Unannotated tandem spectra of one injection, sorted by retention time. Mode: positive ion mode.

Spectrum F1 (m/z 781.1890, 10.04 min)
| m/z | rel. int. |
|---|---|
| 781.1866 | 999 |
| 357.0676 | 40 |
| 356.0656 | 35 |
| 372.1015 | 23 |
| 149.0441 | 22 |
| 355.0704 | 22 |
| 371.1010 | 22 |
| 301.0607 | 21 |
| 223.0630 | 19 |
| 283.0488 | 19 |
| 362.0342 | 19 |
| 431.0923 | 17 |
| 284.8145 | 15 |
| 299.0573 | 15 |
| 300.0659 | 15 |
| 190.9032 | 13 |
| 285.8195 | 13 |
| 361.0294 | 12 |
| 374.0992 | 12 |
| 299.0825 | 12 |
| 224.0649 | 11 |
| 359.0396 | 11 |
| 281.0490 | 10 |

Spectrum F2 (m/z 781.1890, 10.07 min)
| m/z | rel. int. |
|---|---|
| 781.1880 | 999 |
| 357.0675 | 57 |
| 355.0703 | 50 |
| 190.8995 | 40 |
| 223.0630 | 37 |
| 359.0289 | 29 |
| 281.0486 | 28 |
| 343.0144 | 28 |

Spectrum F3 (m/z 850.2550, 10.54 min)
| m/z | rel. int. |
|---|---|
| 355.0704 | 999 |
| 371.1030 | 339 |
| 299.0615 | 290 |
| 356.0701 | 247 |
| 357.0685 | 198 |
| 429.0878 | 193 |
| 359.0313 | 190 |
| 223.0646 | 188 |
| 372.1032 | 178 |
| 341.0177 | 154 |
| 281.0518 | 153 |
| 445.1212 | 124 |
| 285.0122 | 124 |
| 266.9987 | 90 |
| 430.0952 | 83 |
| 297.0849 | 75 |
| 360.0297 | 71 |
| 225.0447 | 69 |
| 282.0549 | 63 |
| 73.0466 | 56 |
| 373.0971 | 56 |
| 207.0338 | 55 |
| 224.0627 | 47 |
| 431.0880 | 46 |
| 149.0448 | 43 |
| 300.0657 | 43 |
| 147.0648 | 42 |
| 239.0954 | 42 |
| 446.1188 | 38 |
| 167.0538 | 38 |
| 503.1065 | 37 |
| 283.0507 | 33 |
| 268.0005 | 31 |
| 342.0214 | 31 |
| 286.0136 | 29 |
| 221.0855 | 28 |

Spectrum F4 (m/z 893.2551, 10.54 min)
| m/z | rel. int. |
|---|---|
| 355.0706 | 999 |
| 356.0714 | 343 |
| 359.0290 | 343 |
| 371.1008 | 289 |
| 299.0609 | 209 |
| 429.0905 | 209 |
| 357.0710 | 184 |
| 341.0200 | 148 |
| 415.0381 | 143 |
| 223.0645 | 136 |
| 281.0521 | 120 |
| 430.0928 | 119 |
| 285.0107 | 113 |
| 266.9986 | 108 |
| 445.1225 | 104 |
| 360.0297 | 99 |
| 147.0677 | 95 |
| 361.0256 | 91 |
| 221.0837 | 88 |
| 300.0614 | 86 |
| 297.0799 | 83 |
| 224.0629 | 77 |
| 373.0965 | 76 |
| 372.1062 | 76 |
| 431.0897 | 75 |
| 286.0096 | 73 |
| 342.0161 | 69 |
| 225.0441 | 68 |
| 167.0580 | 68 |
| 149.0436 | 63 |
| 239.0949 | 63 |
| 282.0547 | 54 |
| 446.1225 | 45 |
| 503.1062 | 42 |
| 240.1019 | 39 |
| 358.0710 | 38 |

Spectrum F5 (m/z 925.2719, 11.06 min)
| m/z | rel. int. |
|---|---|
| 355.0697 | 999 |
| 371.1024 | 460 |
| 356.0731 | 361 |
| 359.0309 | 344 |
| 429.0874 | 323 |
| 357.0701 | 243 |
| 299.0613 | 241 |
| 281.0527 | 235 |
| 223.0659 | 226 |
| 372.0982 | 191 |
| 341.0175 | 169 |
| 445.1208 | 161 |
| 285.0139 | 151 |
| 267.0013 | 123 |
| 431.0851 | 123 |
| 342.0180 | 117 |
| 147.0663 | 113 |
| 360.0322 | 100 |
| 373.1027 | 92 |
| 430.0865 | 85 |
| 297.0834 | 85 |
| 224.0661 | 73 |
| 361.0346 | 70 |
| 73.0453 | 69 |
| 503.1140 | 69 |
| 282.0540 | 68 |
| 415.0421 | 67 |
| 207.0307 | 64 |
| 239.0961 | 61 |
| 267.9987 | 53 |
| 417.0318 | 49 |
| 298.0884 | 48 |

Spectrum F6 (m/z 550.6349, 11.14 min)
| m/z | rel. int. |
|---|---|
| 550.6307 | 999 |
| 468.9825 | 58 |
| 403.8060 | 47 |

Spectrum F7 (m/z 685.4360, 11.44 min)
| m/z | rel. int. |
|---|---|
| 685.4366 | 999 |

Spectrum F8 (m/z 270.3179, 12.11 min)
| m/z | rel. int. |
|---|---|
| 270.3177 | 999 |
| 186.2225 | 233 |
| 182.0977 | 89 |
| 167.0743 | 79 |
| 102.1292 | 53 |
| 187.2312 | 40 |

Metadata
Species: Homo sapiens
Acquired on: maXis
Preparation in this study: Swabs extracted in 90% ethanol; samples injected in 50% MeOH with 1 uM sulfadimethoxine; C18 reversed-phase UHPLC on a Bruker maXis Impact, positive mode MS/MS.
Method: C18 RP-UHPLC, positive, Bruker maXis Impact
Material: urine
Treatment: after probiotic supplement
Clinical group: pregnant
Project: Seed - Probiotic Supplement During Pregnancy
